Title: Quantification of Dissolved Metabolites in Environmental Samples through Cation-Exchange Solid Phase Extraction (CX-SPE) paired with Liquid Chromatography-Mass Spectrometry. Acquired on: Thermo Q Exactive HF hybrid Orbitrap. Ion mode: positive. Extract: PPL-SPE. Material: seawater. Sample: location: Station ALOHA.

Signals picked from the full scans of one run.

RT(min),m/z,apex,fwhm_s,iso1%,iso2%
1.06,214.127,2.8e4,80,-,-
1.08,175.098,2.4e4,82,-,-
1.08,89.060,2.3e4,21,-,-
1.09,413.988,8.3e4,83,-,-
1.09,246.243,4.8e4,99,-,-
1.09,354.337,2.2e4,43,-,-
1.09,410.374,2.0e4,15,-,-
1.09,251.223,1.7e4,39,-,-
1.11,447.160,3.8e4,52,-,-
1.11,297.160,3.3e4,85,-,-
1.11,316.321,2.2e4,6,-,-
1.12,355.935,4.0e4,82,-,-
1.12,475.297,3.5e4,54,-,-
1.12,126.078,3.3e4,12,-,-
1.12,252.049,3.0e4,81,-,-
1.12,240.233,2.4e4,7,-,-
1.12,151.033,2.2e4,74,-,-
1.12,257.165,2.2e4,28,-,-
1.12,101.080,2.1e4,22,-,-
1.12,261.121,2.1e4,50,-,-
1.12,289.249,1.8e4,8,-,-
1.12,681.483,1.8e4,8,-,-
1.12,94.046,1.7e4,10,-,-
1.12,252.025,1.7e4,7,-,-
1.14,292.036,1.1e5,82,-,-
1.14,446.168,7.5e4,72,-,-
1.14,199.181,6.1e4,117,-,-
1.14,292.015,5.0e4,84,-,-
1.14,458.025,4.1e4,55,-,-
1.14,275.278,3.6e4,85,-,-
1.14,217.107,2.5e4,45,-,-
1.14,179.118,2.4e4,56,-,-
1.14,251.055,2.4e4,65,-,-
1.14,178.986,2.4e4,66,-,-
1.14,354.051,2.1e4,35,-,-
1.14,299.160,1.8e4,16,-,-
1.14,421.234,1.8e4,13,-,-
1.14,164.093,1.8e4,6,-,-
1.16,370.963,4.9e4,86,-,-
1.16,113.091,4.7e4,98,-,-
1.16,540.535,3.1e4,82,-,-
1.16,239.149,2.9e4,80,-,-
1.16,120.066,2.5e4,68,-,-
1.16,680.995,2.0e4,36,-,-
1.16,436.343,1.7e4,26,-,-
1.16,121.076,1.7e4,38,-,-
1.16,73.085,1.7e4,19,-,-
1.17,431.014,9.3e4,84,-,-
1.17,382.201,2.3e4,27,-,-
1.17,141.102,2.2e4,24,-,-
1.17,158.081,2.0e4,16,-,-
1.17,215.103,1.9e4,22,-,-
1.17,141.066,1.7e4,8,-,-
1.19,429.016,1.9e5,85,-,-
1.19,420.121,7.4e4,75,-,-
1.19,456.027,7.3e4,81,-,-
1.19,425.179,3.5e4,73,-,-
1.19,461.139,2.4e4,65,-,-
1.19,179.035,2.2e4,47,-,-
1.19,717.127,2.1e4,42,-,-
1.19,371.229,1.9e4,21,-,-
1.19,344.228,1.9e4,7,-,-
1.19,524.216,1.8e4,11,-,-
1.20,290.269,6.5e4,123,-,-
1.20,512.504,3.0e4,81,-,-
1.20,229.118,2.6e4,80,-,-
1.20,493.327,2.2e4,21,-,-
1.20,255.207,2.1e4,31,-,-
1.20,399.972,2.0e4,43,-,-
1.20,406.223,2.0e4,9,-,-
1.20,204.125,1.8e4,15,-,-
1.20,94.053,1.7e4,10,-,-
1.22,339.621,6.0e4,73,-,-
1.22,505.121,3.1e4,70,-,-
1.23,190.108,3.2e4,91,-,-
1.23,198.149,2.7e4,79,-,-
1.23,474.145,2.5e4,27,-,-
1.23,210.185,2.4e4,24,-,-
1.23,166.086,2.2e4,21,-,-
1.23,82.053,1.7e4,10,-,-
1.25,193.095,7.2e4,99,-,-
1.25,277.199,5.0e4,96,-,-
1.25,186.222,4.0e4,88,-,-
1.25,401.248,3.8e4,89,-,-
1.25,407.050,3.2e4,76,-,-
1.25,247.166,2.2e4,40,-,-
1.25,163.123,2.0e4,9,-,-
1.25,403.234,1.9e4,25,-,-
1.25,312.041,1.9e4,13,-,-
1.25,176.118,1.7e4,15,-,-
1.27,405.200,8.4e4,117,30,-
1.27,503.124,6.4e4,73,28,-
1.27,230.248,5.6e4,118,-,-
1.27,656.253,5.2e4,41,-,-
1.27,151.087,4.6e4,100,-,-
1.27,315.301,2.8e4,85,-,-
1.27,578.274,2.5e4,77,-,-
1.27,181.097,2.3e4,78,-,-
1.27,101.060,1.8e4,6,-,-
1.27,108.045,1.8e4,8,-,-
1.27,244.118,1.7e4,6,-,-
1.28,106.053,9.6e4,471,-,-
1.28,180.160,2.5e4,82,-,-
1.28,416.215,2.5e4,59,-,-
1.28,245.096,2.0e4,21,-,-
1.28,143.118,2.0e4,15,-,-
1.30,140.118,2.0e4,16,-,-
1.31,314.179,3.3e4,57,-,-
1.31,91.042,2.5e4,78,-,-
1.31,421.048,2.0e4,8,-,-
1.31,352.321,1.9e4,21,-,-
1.31,182.190,1.8e4,13,-,-
1.33,261.160,2.1e4,36,-,-
1.33,89.080,1.9e4,7,-,-
1.33,164.136,1.8e4,9,-,-
1.33,70.041,1.7e4,9,-,-
1.35,126.078,4.4e4,30,-,-
1.35,680.480,3.3e4,62,-,-
1.35,355.102,2.7e4,22,-,-
1.35,208.170,2.7e4,85,-,-
1.35,506.040,2.5e4,75,-,-
1.35,410.374,2.4e4,17,-,-
1.35,226.108,2.3e4,21,-,-
1.35,212.164,2.1e4,7,-,-
1.35,340.123,1.8e4,9,-,-
1.36,172.153,2.3e4,77,-,-
1.36,406.057,2.3e4,82,-,-
1.36,411.261,2.2e4,7,-,-
1.36,246.134,1.9e4,18,-,-
1.38,353.936,9.4e4,86,-,-
1.38,628.195,8.1e4,6,58,34
1.38,554.176,7.4e4,7,47,-
1.38,702.213,4.8e4,6,-,-
1.38,133.064,4.7e4,84,-,-
1.38,371.102,4.3e4,7,-,-
1.38,776.232,4.1e4,5,-,-
1.38,223.064,3.9e4,10,-,-
1.38,703.214,3.8e4,4,-,-
1.38,463.131,3.7e4,8,-,-
1.38,480.158,3.6e4,5,-,-
1.38,120.056,2.4e4,21,-,-
1.38,145.986,2.0e4,26,-,-
1.38,164.118,1.9e4,16,-,-
1.38,155.087,1.9e4,6,-,-
1.39,610.185,9.7e4,10,52,41
1.39,536.166,3.9e4,13,-,-
1.39,297.083,3.7e4,7,-,-
1.39,389.112,2.8e4,9,-,-
1.39,255.207,2.3e4,8,-,-
1.39,283.166,1.8e4,11,-,-
1.39,73.066,1.7e4,9,-,-
1.41,684.203,8.2e4,10,67,50
1.41,64.017,3.8e4,78,-,-
1.41,832.240,2.4e4,8,-,-
1.44,758.223,4.8e4,11,-,-
1.44,299.161,2.5e4,14,-,-
1.44,236.165,2.2e4,5,-,-
1.46,212.901,2.7e4,21,-,-
1.46,833.241,2.3e4,7,-,-
1.46,298.177,2.2e4,37,-,-
1.46,434.313,1.9e4,4,-,-
1.47,415.212,1.4e5,21,25,-
1.47,432.238,1.2e5,17,-,-
1.47,678.997,4.1e4,61,-,-
1.47,393.286,3.9e4,10,-,-
1.47,440.192,1.9e4,5,-,-
1.49,304.176,8.6e4,32,-,-
1.49,759.223,3.7e4,11,72,-
1.49,136.076,1.7e4,5,-,-
1.50,255.159,8.5e4,9,-,-
1.50,200.201,7.9e4,14,-,-
1.50,272.186,5.4e4,16,-,-
1.50,300.217,4.3e4,6,-,-
1.54,293.196,1.2e5,11,-,-
1.54,98.985,6.6e4,14,-,-
1.54,310.222,6.5e4,13,-,-
1.54,384.296,5.7e4,7,-,-
1.54,426.176,3.1e4,7,-,-
1.55,199.170,7.0e4,12,-,-
1.55,306.155,5.8e4,12,-,-
1.55,253.123,5.7e4,11,-,-
1.55,296.170,5.1e4,7,-,-
1.55,258.207,2.8e4,7,-,-
1.57,209.154,7.9e4,23,-,-
1.57,149.133,3.3e4,6,-,-
1.57,454.208,2.7e4,8,-,-
1.59,213.149,1.2e5,9,-,-
1.59,202.180,5.4e4,9,-,-
1.59,93.045,4.5e4,23,-,-
1.59,568.310,4.2e4,11,-,-
1.59,526.281,3.9e4,10,-,-
1.59,226.123,3.6e4,18,-,-
1.60,171.138,1.7e5,8,-,-
1.60,228.196,1.7e5,129,-,-
1.60,195.138,1.6e5,10,-,-
1.60,216.159,9.3e4,9,-,-
1.60,235.154,7.8e4,8,-,-
1.60,119.086,7.1e4,10,-,-
1.60,230.175,6.4e4,12,-,-
1.60,658.332,5.5e4,10,-,-
